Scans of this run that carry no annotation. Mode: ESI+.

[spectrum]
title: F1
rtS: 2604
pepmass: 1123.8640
MZ | intensity
:--- | :---
265.2617 | 49
309.3199 | 78
313.3018 | 100
353.2318 | 42
357.2293 | 82
397.4131 | 42
441.3744 | 78
485.5426 | 38
529.5096 | 25
531.2881 | 25
533.0584 | 24
573.2191 | 57
617.3285 | 29
639.6191 | 20
661.4932 | 48
705.3862 | 34
709.5259 | 17
727.7838 | 18
753.2700 | 20
771.7493 | 15
793.6434 | 38
815.6133 | 23
837.5973 | 24
841.4066 | 17
859.6605 | 21
885.4907 | 31
899.6331 | 59
900.8047 | 21
904.6089 | 14
1017.5278 | 21
1035.8495 | 95
1036.9456 | 33
1061.6761 | 21
1079.6097 | 77
1080.9042 | 27
1120.6989 | 25

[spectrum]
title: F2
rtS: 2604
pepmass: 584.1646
MZ | intensity
:--- | :---
177.1477 | 10
229.7868 | 14
243.1812 | 4
251.7779 | 17
265.1701 | 5
272.7098 | 2
273.8604 | 7
294.7313 | 2
296.2695 | 1
309.2524 | 1
339.4046 | 5
340.4198 | 1
353.2968 | 4
354.8863 | 10
376.8888 | 6
382.7491 | 2
383.4073 | 3
384.1383 | 2
398.9518 | 7
406.3292 | 3
416.2525 | 1
420.7461 | 2
441.2531 | 1
450.5225 | 27
458.9893 | 100
460.0478 | 5
496.0334 | 1
518.0945 | 2
520.3885 | 2
530.0592 | 1
539.8763 | 7
540.7081 | 3
559.3916 | 2
561.9144 | 7
562.5644 | 6
564.4334 | 4

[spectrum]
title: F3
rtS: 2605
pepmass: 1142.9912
MZ | intensity
:--- | :---
265.2341 | 3
309.2662 | 6
313.3470 | 4
353.2799 | 4
355.2453 | 1
357.2184 | 4
358.3023 | 1
397.2395 | 3
441.3297 | 3
485.4136 | 3
529.3669 | 3
573.4484 | 3
617.3968 | 3
661.4146 | 2
662.5142 | 1
665.6470 | 2
705.4748 | 2
709.3209 | 2
749.4884 | 2
753.3842 | 1
797.4642 | 1
815.5962 | 1
841.5197 | 1
885.5383 | 1
899.7261 | 2
900.6558 | 1
1035.6948 | 2
1036.8043 | 2
1079.7372 | 1
1080.8065 | 1
1123.8240 | 100
1124.8513 | 56
1125.8186 | 16
1126.8665 | 3

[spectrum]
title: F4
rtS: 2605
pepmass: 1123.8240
MZ | intensity
:--- | :---
265.3046 | 25
309.2947 | 54
353.1938 | 29
357.2654 | 57
397.3596 | 65
399.3893 | 13
441.3055 | 65
445.3119 | 18
485.2961 | 50
529.3746 | 42
573.2864 | 46
577.3488 | 16
617.5266 | 32
619.6323 | 17
620.4731 | 13
661.5114 | 20
684.6229 | 17
727.6013 | 31
749.5178 | 23
771.6945 | 14
793.6344 | 25
815.6262 | 16
837.7214 | 18
885.5649 | 28
899.6294 | 100
900.5536 | 26
903.6125 | 15
929.8699 | 13
930.7653 | 24
947.8708 | 36
991.7000 | 32
992.5507 | 16
1035.9015 | 38
1036.9331 | 30
1079.9379 | 61
1080.7330 | 18

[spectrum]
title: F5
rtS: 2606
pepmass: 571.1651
MZ | intensity
:--- | :---
133.1288 | 15
161.1727 | 3
177.1316 | 14
207.9133 | 8
221.2369 | 16
243.2961 | 6
243.9531 | 3
252.3005 | 5
265.3040 | 13
273.7577 | 19
313.3005 | 13
317.7607 | 7
319.8535 | 17
341.7900 | 35
353.2647 | 4
357.4226 | 18
363.7672 | 13
364.4048 | 5
384.3883 | 3
385.8023 | 17
407.9902 | 7
414.9701 | 3
419.6517 | 4
427.8954 | 4
436.9165 | 4
450.3609 | 28
451.1217 | 6
458.8803 | 100
459.5324 | 28
463.4197 | 4
527.2296 | 18
533.2599 | 4
547.3677 | 8
548.9055 | 12
549.6113 | 10
562.4277 | 6

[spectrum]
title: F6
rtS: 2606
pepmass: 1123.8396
MZ | intensity
:--- | :---
221.1559 | 26
265.2590 | 56
309.2889 | 60
353.2173 | 62
357.1812 | 75
358.1489 | 31
397.2770 | 88
398.4202 | 34
401.2005 | 26
441.4881 | 45
485.2144 | 24
486.4061 | 22
529.5748 | 53
617.4487 | 35
621.3708 | 42
661.5185 | 80
662.7087 | 40
705.4805 | 45
727.7319 | 34
728.9311 | 27
749.5347 | 31
771.7469 | 30
793.5011 | 58
797.2825 | 32
837.6026 | 23
841.4694 | 48
859.5950 | 49
860.5584 | 26
899.6755 | 87
903.5480 | 25
947.9189 | 29
1017.6408 | 29
1035.6317 | 100
1036.7756 | 26
1079.6522 | 74
1080.7720 | 23

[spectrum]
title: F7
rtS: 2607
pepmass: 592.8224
MZ | intensity
:--- | :---
177.1786 | 2
221.2490 | 2
229.8440 | 2
251.8344 | 3
265.1989 | 1
273.8485 | 4
309.3561 | 1
317.6591 | 1
354.7345 | 1
376.8848 | 3
398.9360 | 3
420.7408 | 1
450.2175 | 2
451.0946 | 1
459.1049 | 23
460.0511 | 3
530.9638 | 1
539.9396 | 1
540.7560 | 1
562.2068 | 2
575.2031 | 2
576.0075 | 2
583.1577 | 9
584.1673 | 100
585.1411 | 13

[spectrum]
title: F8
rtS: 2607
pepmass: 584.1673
MZ | intensity
:--- | :---
133.1067 | 6
199.2272 | 7
221.1450 | 14
221.8762 | 2
230.2838 | 2
243.1948 | 7
252.3179 | 3
265.1905 | 5
272.7892 | 2
282.3288 | 2
309.2841 | 4
317.7307 | 2
339.3355 | 5
353.0775 | 2
354.8810 | 12
376.7011 | 12
377.3947 | 3
383.2869 | 3
397.3075 | 3
398.7201 | 4
406.6599 | 2
414.8708 | 2
420.7419 | 4
436.9145 | 2
442.7702 | 3
450.3163 | 26
450.9883 | 10
459.0324 | 100
460.0063 | 5
476.4067 | 2
518.2729 | 2
520.4898 | 2
540.1942 | 9
562.2540 | 10
564.6054 | 2
565.8019 | 2

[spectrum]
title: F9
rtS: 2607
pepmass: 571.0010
MZ | intensity
:--- | :---
133.1442 | 9
177.2129 | 11
199.1134 | 6
207.8078 | 9
221.1428 | 17
222.0097 | 3
229.7540 | 20
243.1692 | 8
251.7156 | 24
265.2575 | 12
274.2949 | 4
295.7635 | 9
309.2905 | 5
314.3419 | 3
317.6687 | 3
319.9543 | 16
341.9323 | 30
353.2130 | 4
357.2844 | 11
363.7790 | 15
364.4353 | 8
385.7746 | 9
397.4713 | 4
414.9737 | 3
436.7262 | 9
450.5038 | 31
451.5396 | 5
459.0484 | 100
460.0504 | 6
505.0412 | 4
524.8862 | 10
527.1782 | 14
547.4102 | 6
549.2601 | 11
562.2009 | 14
563.1179 | 7

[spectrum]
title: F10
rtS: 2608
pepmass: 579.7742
MZ | intensity
:--- | :---
133.1508 | 2
229.8850 | 2
265.3192 | 2
273.8770 | 4
295.7366 | 3
313.3057 | 2
317.7700 | 2
320.0537 | 1
342.0338 | 5
357.3431 | 2
363.7187 | 4
385.9642 | 5
408.0111 | 2
430.0470 | 2
450.2475 | 2
451.6988 | 1
459.0707 | 20
459.9429 | 4
517.9149 | 1
527.2186 | 4
549.2176 | 3
561.1166 | 3
562.1910 | 3
563.1701 | 2
570.9458 | 100
571.6004 | 54
572.6450 | 2

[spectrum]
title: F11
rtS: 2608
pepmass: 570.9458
MZ | intensity
:--- | :---
133.0746 | 10
177.2111 | 9
199.2240 | 8
221.2090 | 20
223.2375 | 2
229.7639 | 16
239.2878 | 3
243.2429 | 7
265.2276 | 8
274.2733 | 4
282.3331 | 2
309.3367 | 6
313.2330 | 12
317.6691 | 4
319.9672 | 15
339.8114 | 2
341.8770 | 29
353.3587 | 4
357.3173 | 13
363.7198 | 16
364.4341 | 4
385.7942 | 12
386.7101 | 2
397.2882 | 3
406.3681 | 2
427.8763 | 2
429.7964 | 5
450.5183 | 35
459.0648 | 100
459.9944 | 4
480.5121 | 2
505.1612 | 3
527.1566 | 15
547.3367 | 4
548.5922 | 2
549.2392 | 15

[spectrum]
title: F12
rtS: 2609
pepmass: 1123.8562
MZ | intensity
:--- | :---
265.2649 | 53
309.3513 | 52
313.2491 | 55
353.1397 | 22
357.3528 | 100
358.4306 | 19
397.3052 | 53
441.3789 | 37
485.3430 | 42
487.4218 | 40
529.3862 | 27
572.2624 | 15
573.4122 | 51
617.3049 | 65
621.5278 | 22
661.4476 | 20
665.4675 | 24
705.1605 | 13
709.3337 | 15
710.3073 | 22
749.6536 | 21
750.7180 | 23
753.5220 | 17
772.8385 | 15
813.0429 | 17
815.7574 | 30
899.8304 | 44
900.6833 | 14
903.6605 | 40
904.6713 | 13
947.6114 | 14
973.6868 | 21
992.6149 | 29
1035.8555 | 72
1079.8225 | 32
1080.9254 | 17

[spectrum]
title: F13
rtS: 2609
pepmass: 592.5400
MZ | intensity
:--- | :---
133.1128 | 2
177.2111 | 2
221.2362 | 3
251.7453 | 5
265.1944 | 1
273.8212 | 5
295.8435 | 4
309.3198 | 2
317.9207 | 3
340.2915 | 1
353.1362 | 1
355.1223 | 5
377.1040 | 4
383.3839 | 2
398.7626 | 3
399.4414 | 2
420.7010 | 3
442.9831 | 3
450.2454 | 3
451.1948 | 2
459.0811 | 32
459.9313 | 3
531.0166 | 1
540.1697 | 6
545.0380 | 1
562.2453 | 4
564.6325 | 1
575.3267 | 3
576.1174 | 3
581.7184 | 1
583.8437 | 100
584.6703 | 48
585.6329 | 2

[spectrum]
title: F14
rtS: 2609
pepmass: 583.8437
MZ | intensity
:--- | :---
133.1523 | 9
177.0829 | 9
199.1281 | 6
221.2048 | 18
230.2875 | 3
243.1504 | 12
265.2172 | 5
273.8650 | 17
309.0711 | 3
317.1132 | 3
317.8742 | 8
332.9381 | 3
339.2750 | 8
353.4383 | 5
354.6867 | 14
355.3925 | 4
376.9496 | 8
383.3973 | 7
397.4775 | 3
398.8734 | 5
406.0180 | 4
415.3570 | 2
420.9026 | 5
436.7445 | 5
449.8923 | 5
450.5139 | 37
458.8487 | 100
459.5069 | 26
462.4156 | 5
520.1777 | 2
530.8657 | 2
539.9400 | 8
540.7192 | 8
561.9535 | 13
562.6799 | 4
564.5065 | 2

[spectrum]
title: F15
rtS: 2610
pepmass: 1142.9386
MZ | intensity
:--- | :---
265.2061 | 4
309.2779 | 4
313.2385 | 4
353.2232 | 3
357.2592 | 6
358.4206 | 1
397.3690 | 3
441.4058 | 3
485.2523 | 3
529.3270 | 3
530.5795 | 1
573.4004 | 3
574.4221 | 1
617.3889 | 4
661.4628 | 2
665.5527 | 2
705.5083 | 2
749.5140 | 1
753.6346 | 1
859.7094 | 1
899.6160 | 3
903.5080 | 1
991.8237 | 1
1035.6819 | 3
1079.8124 | 3
1081.0199 | 1
1123.8002 | 100
1124.7908 | 53
1125.6880 | 16
1126.9084 | 4

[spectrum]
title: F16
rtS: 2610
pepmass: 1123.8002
MZ | intensity
:--- | :---
265.1914 | 18
267.1757 | 19
309.1934 | 79
310.2999 | 19
353.3318 | 33
354.3771 | 23
355.2773 | 17
357.3275 | 39
358.2779 | 19
397.1089 | 47
425.2615 | 15
441.2855 | 18
485.4095 | 27
529.3152 | 21
573.4659 | 32
577.1558 | 29
617.2084 | 47
661.1790 | 29
705.5331 | 20
709.1987 | 17
710.1707 | 15
749.6191 | 40
753.4715 | 24
771.5721 | 25
811.6487 | 13
837.7090 | 20
841.7031 | 16
899.6691 | 48
900.6694 | 20
903.6326 | 22
904.7104 | 14
992.0586 | 18
1035.7708 | 100
1036.8492 | 25
1079.7377 | 33
1080.8644 | 56

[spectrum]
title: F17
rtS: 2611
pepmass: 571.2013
MZ | intensity
:--- | :---
133.1521 | 10
229.8007 | 20
243.1122 | 6
243.8173 | 2
251.7805 | 21
265.2665 | 12
269.3324 | 2
273.7321 | 19
295.8124 | 7
309.3110 | 6
313.3672 | 10
314.3893 | 3
319.8058 | 13
339.7966 | 3
341.9273 | 43
353.3574 | 6
357.3258 | 12
358.2823 | 3
363.7601 | 13
385.8147 | 12
407.7794 | 3
408.6763 | 2
414.7130 | 4
419.4007 | 5
436.7302 | 4
441.2723 | 2
450.5051 | 37
458.9898 | 100
459.9677 | 4
517.8768 | 2
527.1851 | 19
533.1341 | 3
547.4032 | 6
549.0114 | 20
562.4289 | 5
564.4065 | 2

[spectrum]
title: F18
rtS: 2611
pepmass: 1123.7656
MZ | intensity
:--- | :---
265.2659 | 37
309.3163 | 66
353.1887 | 98
357.4251 | 31
397.3619 | 67
399.3006 | 22
441.3624 | 52
485.4435 | 29
529.3749 | 100
533.4708 | 20
573.4412 | 46
617.4177 | 54
621.5565 | 35
661.5129 | 28
663.7453 | 20
665.4119 | 29
666.7452 | 18
709.2658 | 24
727.9476 | 28
749.4573 | 26
753.7676 | 36
793.4399 | 28
797.6543 | 20
811.7334 | 23
855.7158 | 20
886.7361 | 19
899.5947 | 78
900.7029 | 18
904.8068 | 25
929.6265 | 24
947.6980 | 26
991.9180 | 25
992.8972 | 34
1035.7324 | 38
1079.7629 | 68
1080.9191 | 19

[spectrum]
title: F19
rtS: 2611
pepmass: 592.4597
MZ | intensity
:--- | :---
133.1562 | 1
177.1825 | 2
207.7622 | 1
221.1641 | 2
229.8010 | 3
251.7207 | 4
265.2926 | 1
309.3434 | 2
317.9597 | 2
339.2115 | 1
340.0268 | 1
355.0541 | 3
398.9635 | 5
399.9127 | 1
405.9983 | 1
421.0741 | 2
442.8481 | 2
450.2723 | 3
450.9012 | 2
459.0705 | 29
460.0084 | 4
540.1886 | 3
562.0584 | 3
563.0595 | 1
564.5237 | 1
574.6037 | 1
575.3770 | 2
576.1971 | 2
581.6534 | 1
583.2565 | 12
584.2530 | 100
585.4409 | 1

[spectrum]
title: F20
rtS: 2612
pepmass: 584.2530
MZ | intensity
:--- | :---
185.9023 | 2
195.1841 | 2
199.2156 | 5
207.7874 | 10
221.1538 | 12
229.7856 | 7
243.2601 | 7
252.3112 | 2
265.2773 | 6
309.1474 | 3
317.7463 | 3
332.8677 | 3
339.3432 | 7
353.4341 | 3
354.9252 | 12
375.1421 | 1
376.8364 | 6
377.8000 | 1
383.1805 | 4
384.2882 | 2
397.3946 | 3
398.6795 | 5
414.9091 | 3
420.8189 | 4
436.9650 | 2
442.8703 | 2
450.2880 | 17
450.9134 | 6
459.0703 | 100
460.1168 | 3
462.5333 | 2
485.4297 | 1
487.2210 | 2
539.9124 | 5
562.2241 | 8
564.5492 | 4

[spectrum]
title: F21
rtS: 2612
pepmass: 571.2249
MZ | intensity
:--- | :---
177.0645 | 11
199.2014 | 6
207.7679 | 12
243.1896 | 6
243.9584 | 4
251.7999 | 19
265.2568 | 9
273.8951 | 15
295.7976 | 8
309.1785 | 6
313.3512 | 12
317.7092 | 4
319.8038 | 16
342.0183 | 34
353.2558 | 6
357.2623 | 15
363.9604 | 21
371.3563 | 4
385.9690 | 15
397.3029 | 3
419.4219 | 5
436.7722 | 7
437.5168 | 4
451.4662 | 4
459.0585 | 100
460.0618 | 10
480.5160 | 4
524.3488 | 5
525.2667 | 14
527.0291 | 17
547.4756 | 5
548.8871 | 13
549.7537 | 8
561.9734 | 17
562.7979 | 14
563.8358 | 3

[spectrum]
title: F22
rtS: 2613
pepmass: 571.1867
MZ | intensity
:--- | :---
133.0887 | 18
177.1212 | 13
199.2083 | 17
221.1935 | 17
229.7950 | 31
251.7187 | 31
265.2422 | 15
272.7027 | 3
273.8853 | 23
295.8269 | 11
309.2534 | 10
319.6912 | 12
320.3884 | 7
341.7390 | 31
353.3721 | 6
357.2537 | 16
363.8091 | 27
375.3875 | 3
386.0017 | 16
406.3819 | 5
407.9582 | 7
429.9282 | 3
436.7545 | 5
441.5281 | 3
450.4110 | 51
451.7129 | 3
458.8843 | 100
459.5490 | 29
460.5257 | 3
463.5579 | 4
480.5050 | 4
505.0944 | 3
527.0577 | 16
547.6187 | 8
549.1351 | 24
564.2458 | 4

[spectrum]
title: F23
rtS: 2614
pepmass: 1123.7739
MZ | intensity
:--- | :---
265.2198 | 33
309.3713 | 43
313.2883 | 20
353.2756 | 35
357.2333 | 100
397.4057 | 71
400.9515 | 17
441.2003 | 48
485.3207 | 44
490.3166 | 19
529.5697 | 15
573.4442 | 67
574.4225 | 15
617.6006 | 36
621.5540 | 15
661.2390 | 40
665.4315 | 15
705.4861 | 56
706.2825 | 19
727.5668 | 31
749.4667 | 29
811.8718 | 19
837.4975 | 29
859.4832 | 16
885.4111 | 23
886.2468 | 20
899.5251 | 56
900.5759 | 22
929.9048 | 23
947.7302 | 21
1017.7949 | 19
1018.5218 | 24
1035.7461 | 79
1036.8394 | 25
1079.5027 | 45
1080.5323 | 45

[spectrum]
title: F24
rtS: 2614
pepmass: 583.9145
MZ | intensity
:--- | :---
133.1108 | 9
177.1951 | 9
179.1068 | 2
221.1672 | 16
221.9174 | 2
230.2563 | 3
243.2657 | 2
251.7207 | 15
265.2040 | 4
282.2744 | 2
287.3028 | 2
309.1985 | 6
317.3619 | 4
332.7206 | 2
353.3915 | 5
354.8823 | 12
376.9915 | 8
383.2869 | 8
398.8791 | 6
415.1947 | 2
420.3795 | 4
436.9259 | 3
442.1932 | 2
449.8178 | 2
450.4852 | 37
459.0151 | 100
459.9893 | 8
520.4363 | 2
530.6391 | 5
539.9075 | 11
540.6548 | 3
559.2869 | 3
561.9075 | 6
562.7332 | 6
564.4622 | 8
575.7787 | 3

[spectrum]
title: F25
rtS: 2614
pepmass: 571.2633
MZ | intensity
:--- | :---
177.1591 | 16
199.1272 | 9
221.1395 | 29
222.0510 | 5
229.8047 | 32
243.1741 | 11
265.2782 | 14
273.7173 | 24
295.8706 | 14
309.1980 | 7
313.3482 | 17
319.6952 | 15
341.9773 | 47
353.3588 | 6
357.2143 | 17
358.3554 | 5
363.9546 | 29
371.3265 | 5
386.0615 | 16
408.0574 | 7
436.6531 | 9
450.5317 | 53
451.5196 | 8
458.8153 | 100
459.4953 | 52
520.5774 | 5
525.1085 | 14
526.8520 | 17
527.6015 | 14
533.2919 | 4
547.4153 | 8
548.8513 | 19
549.6948 | 7
553.5433 | 6
562.1992 | 31
562.9508 | 7

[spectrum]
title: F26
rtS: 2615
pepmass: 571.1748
MZ | intensity
:--- | :---
133.1117 | 14
177.1609 | 14
199.1342 | 10
221.1434 | 21
229.7548 | 19
250.7858 | 2
265.1656 | 12
295.8001 | 8
309.2441 | 6
313.3506 | 11
317.6603 | 6
319.7864 | 12
341.7776 | 24
353.1296 | 6
357.3190 | 15
358.2888 | 2
363.7069 | 13
364.3857 | 7
385.8910 | 11
397.3108 | 6
407.9725 | 4
415.0100 | 5
419.4359 | 4
429.7552 | 4
450.4637 | 33
458.9870 | 100
460.2786 | 4
489.0996 | 2
505.2037 | 2
527.0269 | 13
527.6315 | 6
533.4543 | 3
539.9816 | 3
547.4802 | 4
548.9654 | 11
549.6008 | 6

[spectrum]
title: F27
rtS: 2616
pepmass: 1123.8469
MZ | intensity
:--- | :---
265.2484 | 48
309.2715 | 41
313.3601 | 36
337.2207 | 18
353.3569 | 46
357.3976 | 100
397.3409 | 44
399.3503 | 25
401.2400 | 18
441.4272 | 95
442.8366 | 21
485.4847 | 50
489.0920 | 24
529.4299 | 24
533.4312 | 30
617.5092 | 38
618.4932 | 18
621.3843 | 24
705.5754 | 36
771.4443 | 19
793.6784 | 38
837.6100 | 16
841.3977 | 25
881.3646 | 30
885.4088 | 87
886.7557 | 25
899.7621 | 52
900.7612 | 25
903.8582 | 20
929.4627 | 34
973.7431 | 19
991.7236 | 35
1018.6880 | 22
1035.6044 | 54
1079.9059 | 55
1105.7427 | 23

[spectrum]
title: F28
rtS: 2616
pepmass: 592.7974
MZ | intensity
:--- | :---
177.0931 | 2
229.7906 | 2
273.8299 | 4
295.7026 | 2
309.3225 | 1
317.6639 | 1
354.7067 | 1
377.0182 | 3
383.3061 | 2
399.0805 | 3
420.8672 | 2
442.9118 | 1
450.1334 | 3
458.8512 | 13
539.9473 | 1
540.5546 | 2
561.9503 | 2
562.7755 | 2
575.0264 | 2
575.7559 | 3
583.1103 | 12
584.1439 | 100
585.1807 | 12

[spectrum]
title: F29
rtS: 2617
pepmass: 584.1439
MZ | intensity
:--- | :---
177.2229 | 9
199.1677 | 6
221.1478 | 18
228.9427 | 6
243.2350 | 11
252.3193 | 6
282.3497 | 2
309.3752 | 6
317.6714 | 7
333.0338 | 3
339.3641 | 8
353.2059 | 6
353.9370 | 3
354.7409 | 8
376.8738 | 4
383.4132 | 9
384.3953 | 2
397.3906 | 4
399.2072 | 7
406.1725 | 2
414.9724 | 6
420.4994 | 3
428.7899 | 2
437.1936 | 2
442.8068 | 2
450.3385 | 32
451.1273 | 5
458.9945 | 100
459.9032 | 4
469.6891 | 2
518.0910 | 3
540.2123 | 17
561.9371 | 7
562.6163 | 5
564.5161 | 5
575.9188 | 2

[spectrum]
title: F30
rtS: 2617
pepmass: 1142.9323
MZ | intensity
:--- | :---
265.2622 | 4
309.3776 | 3
313.3242 | 5
353.2218 | 5
355.3806 | 1
358.3681 | 1
397.1794 | 4
401.2635 | 1
441.5010 | 4
485.3845 | 3
529.4529 | 3
573.3989 | 3
617.3045 | 2
621.4433 | 1
661.5079 | 3
662.5601 | 1
665.4693 | 2
705.5263 | 1
709.5283 | 1
793.6750 | 1
797.4232 | 1
859.7029 | 1
885.5489 | 1
899.6935 | 4
929.6528 | 1
974.4349 | 1
1035.7505 | 3
1079.7922 | 2
1080.8850 | 2
1104.4718 | 1
1123.7261 | 100
1124.7520 | 57
1125.7284 | 14
1126.9065 | 3

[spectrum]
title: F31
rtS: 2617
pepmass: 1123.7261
MZ | intensity
:--- | :---
309.2906 | 56
351.2479 | 15
353.2635 | 92
354.3474 | 16
357.2788 | 91
358.1078 | 20
397.4035 | 82
441.4577 | 44
485.4253 | 59
529.3506 | 37
533.3099 | 35
573.2664 | 52
617.5410 | 68
622.2113 | 25
639.5230 | 18
661.3978 | 28
664.9390 | 12
704.6249 | 13
705.5715 | 43
727.5585 | 19
749.5136 | 24
753.3150 | 14
793.8065 | 15
815.3514 | 12
838.6808 | 17
841.1783 | 20
859.7289 | 30
899.6097 | 71
900.6498 | 40
929.7371 | 17
973.6196 | 23
991.9175 | 24
1017.4710 | 20
1035.8575 | 100
1036.6403 | 42
1079.7656 | 77

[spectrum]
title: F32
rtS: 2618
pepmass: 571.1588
MZ | intensity
:--- | :---
133.1101 | 11
161.1793 | 2
177.1332 | 11
221.2015 | 19
243.2788 | 9
251.7390 | 16
265.1809 | 14
273.0736 | 3
273.7668 | 16
282.2414 | 2
283.2525 | 3
287.1965 | 2
309.1402 | 3
313.2236 | 8
317.7703 | 6
319.8073 | 15
341.8789 | 24
353.0543 | 5
357.2364 | 14
358.3642 | 2
364.0009 | 19
385.7454 | 14
397.3633 | 2
414.7701 | 4
436.7113 | 5
450.4940 | 33
451.7760 | 2
458.9826 | 100
459.9363 | 6
505.0489 | 3
527.0901 | 13
528.0917 | 3
547.2646 | 6
549.0255 | 21
550.1306 | 3
562.5231 | 3

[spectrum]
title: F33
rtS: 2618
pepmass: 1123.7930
MZ | intensity
:--- | :---
265.2626 | 92
269.2904 | 21
309.1474 | 40
311.3394 | 20
313.1913 | 55
353.3160 | 69
357.3509 | 91
397.2698 | 55
399.3779 | 24
424.8718 | 28
441.5364 | 39
485.2825 | 23
486.2578 | 20
529.3749 | 63
573.2632 | 38
577.3420 | 33
617.1777 | 40
661.4975 | 43
662.6928 | 19
683.4980 | 44
705.4733 | 63
749.3828 | 18
771.3058 | 15
793.8017 | 19
859.8410 | 20
885.5054 | 30
899.4160 | 44
900.7100 | 24
929.5490 | 25
947.8574 | 30
991.7043 | 28
1017.7094 | 19
1035.8625 | 42
1079.7850 | 100
1080.6763 | 33
1105.2389 | 19

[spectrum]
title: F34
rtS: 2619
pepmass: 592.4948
MZ | intensity
:--- | :---
221.1234 | 2
251.7882 | 5
265.2772 | 3
273.7531 | 5
295.8409 | 4
309.2931 | 2
318.2223 | 2
339.3903 | 3
354.7457 | 2
376.7139 | 3
383.4458 | 3
384.4468 | 1
398.9283 | 6
399.9147 | 1
421.0302 | 2
443.0163 | 3
450.1942 | 4
450.8996 | 1
458.8316 | 25
460.5242 | 1
486.5366 | 1
530.6586 | 1
540.2281 | 4
562.3841 | 4
564.5431 | 2
573.3132 | 1
574.7198 | 3
575.7540 | 6
576.8057 | 1
581.8146 | 1
583.0606 | 12
583.9284 | 100
584.6419 | 50
585.6143 | 2

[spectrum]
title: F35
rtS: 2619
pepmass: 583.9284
MZ | intensity
:--- | :---
133.0517 | 7
177.1231 | 7
221.1523 | 16
229.7419 | 17
243.2695 | 11
249.0152 | 2
265.2183 | 6
274.3075 | 4
283.2355 | 2
295.7005 | 11
309.3433 | 3
317.8709 | 2
330.9579 | 2
333.1092 | 2
339.3817 | 6
353.0773 | 3
355.0127 | 10
376.7915 | 8
383.3637 | 5
397.6514 | 3
398.6815 | 6
399.4084 | 3
415.1112 | 5
420.8771 | 4
436.8438 | 2
450.3255 | 21
451.1747 | 5
458.9837 | 100
460.1550 | 2
496.2741 | 2
539.9017 | 8
540.7238 | 4
550.7054 | 2
560.9346 | 2
562.1245 | 6
564.5875 | 4

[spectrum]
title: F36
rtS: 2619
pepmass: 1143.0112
MZ | intensity
:--- | :---
265.2261 | 3
309.3406 | 4
313.3455 | 4
353.1381 | 4
357.3387 | 5
358.3901 | 1
397.3923 | 2
401.4683 | 1
441.3237 | 3
485.2010 | 4
489.4117 | 1
529.3477 | 3
573.4584 | 3
617.4971 | 3
621.3666 | 1
661.3378 | 3
705.4069 | 1
708.9051 | 1
753.6039 | 1
797.4097 | 1
899.5281 | 3
1035.8046 | 2
1079.8401 | 2
1080.7228 | 1
1104.8577 | 2
1123.7318 | 100
1124.7660 | 55
1125.8141 | 15
1126.8396 | 4

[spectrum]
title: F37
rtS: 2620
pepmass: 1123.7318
MZ | intensity
:--- | :---
265.2811 | 19
309.2965 | 57
311.3192 | 23
313.3099 | 56
353.1907 | 33
357.3446 | 67
358.1825 | 15
397.2430 | 44
399.2661 | 31
441.3162 | 24
445.3728 | 18
485.3007 | 19
529.4239 | 39
531.4925 | 17
573.5671 | 47
617.2990 | 26
621.5048 | 24
661.5672 | 44
665.8642 | 18
683.8240 | 14
705.6205 | 36
709.4858 | 30
727.8543 | 15
749.6189 | 43
772.9477 | 14
793.5674 | 30
815.7488 | 16
837.4649 | 15
899.5928 | 100
903.9636 | 28
991.6924 | 19
992.7745 | 44
1035.8267 | 41
1079.8566 | 20
1080.8379 | 22
1105.7800 | 17

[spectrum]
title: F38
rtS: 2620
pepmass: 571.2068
MZ | intensity
:--- | :---
133.1253 | 11
177.1768 | 10
199.1570 | 7
221.1096 | 14
229.7411 | 18
243.1504 | 11
252.2796 | 4
265.1789 | 8
269.3008 | 4
309.3397 | 6
313.3700 | 10
317.6687 | 5
319.8829 | 15
341.8580 | 34
353.2658 | 7
357.2860 | 14
363.9812 | 25
385.8636 | 11
397.2121 | 3
405.9679 | 3
407.7979 | 3
419.3899 | 4
436.7661 | 5
450.4821 | 31
451.5250 | 3
458.9774 | 100
459.8525 | 7
504.9321 | 3
518.2872 | 4
526.9959 | 15
527.6304 | 10
533.3995 | 3
547.3904 | 4
548.7921 | 10
549.5442 | 8
562.6685 | 4

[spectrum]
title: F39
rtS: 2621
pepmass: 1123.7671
MZ | intensity
:--- | :---
265.2254 | 39
267.2008 | 26
289.2264 | 23
310.2112 | 31
313.2837 | 50
353.4318 | 46
357.2816 | 67
358.2520 | 17
397.3994 | 42
398.4271 | 17
399.2249 | 15
441.3542 | 62
485.5049 | 21
529.5308 | 27
551.5630 | 27
573.4993 | 41
617.4186 | 22
621.2947 | 39
640.6424 | 15
661.3625 | 29
665.5997 | 19
749.6540 | 22
753.4247 | 28
793.3300 | 16
815.8550 | 15
859.6548 | 21
899.5247 | 100
900.6224 | 25
929.6409 | 17
947.1973 | 16
991.7641 | 29
1018.3591 | 21
1035.7577 | 67
1036.8590 | 27
1079.8268 | 58
1105.8054 | 17

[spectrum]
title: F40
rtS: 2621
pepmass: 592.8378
MZ | intensity
:--- | :---
133.1166 | 2
177.1768 | 2
221.2559 | 2
229.8309 | 3
265.1393 | 1
273.8699 | 4
317.8056 | 2
339.3565 | 2
354.8018 | 2
377.0554 | 3
383.3039 | 1
384.3236 | 1
398.8549 | 4
406.1665 | 1
420.9604 | 2
442.7253 | 1
459.0628 | 26
460.1141 | 4
539.8143 | 2
540.6544 | 2
545.0034 | 1
562.1701 | 3
573.2927 | 1
575.3575 | 2
576.1687 | 3
583.9194 | 100
584.7331 | 42

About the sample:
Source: Natrarchaeobius haloalkaliphilus
MS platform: LTQ XL
Study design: Intact polar lipids of halo(alkali)philic archaea from hypersaline lakes were profiled, one run per strain. The design is a survey of lipid composition across species, with no experimental treatment.
Preparation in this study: Freeze-dried biomass extracted by modified Bligh-Dyer, redissolved in hexane:isopropanol:water, analysed by normal-phase HPLC-ion trap MS (LTQ XL).
Setting: hypersaline lake isolate
Material: archaeal biomass lipid extract
Dataset: Lipidome of archaea From Hypersaline Lakes2
Keywords: amylolytic natronoarchaea, sulfur-respiring haloarchaea, hypersaline lakes, lipids, archaea
